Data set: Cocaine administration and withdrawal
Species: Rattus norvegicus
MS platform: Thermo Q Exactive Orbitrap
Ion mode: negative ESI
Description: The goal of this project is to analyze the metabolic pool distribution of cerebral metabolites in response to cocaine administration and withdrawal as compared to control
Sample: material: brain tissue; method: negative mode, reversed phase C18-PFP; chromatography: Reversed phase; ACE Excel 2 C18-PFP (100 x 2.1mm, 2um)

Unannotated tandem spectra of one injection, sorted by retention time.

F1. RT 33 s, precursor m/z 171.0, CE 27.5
127.0(100)

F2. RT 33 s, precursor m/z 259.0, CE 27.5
241.0(100)

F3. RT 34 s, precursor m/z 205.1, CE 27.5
125.0(100)
161.0(6)
186.9(62)

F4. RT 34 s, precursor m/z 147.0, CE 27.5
129.0(100)
147.0(3)

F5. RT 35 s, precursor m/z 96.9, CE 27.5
78.9(1)
97.0(100)

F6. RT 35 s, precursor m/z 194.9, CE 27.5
97.0(5)
177.0(100)

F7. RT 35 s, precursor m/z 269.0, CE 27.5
171.1(100)
250.9(4)

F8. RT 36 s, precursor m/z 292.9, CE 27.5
195.0(100)

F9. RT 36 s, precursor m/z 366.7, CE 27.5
268.9(100)

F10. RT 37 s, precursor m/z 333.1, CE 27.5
153.0(100)
241.0(64)
242.1(3)

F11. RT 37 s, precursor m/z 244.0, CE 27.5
96.9(100)
146.0(46)
168.0(4)
180.6(5)
181.4(26)
182.1(62)
197.8(4)
198.8(10)
199.7(55)

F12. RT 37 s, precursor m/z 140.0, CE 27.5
78.8(100)
139.9(65)
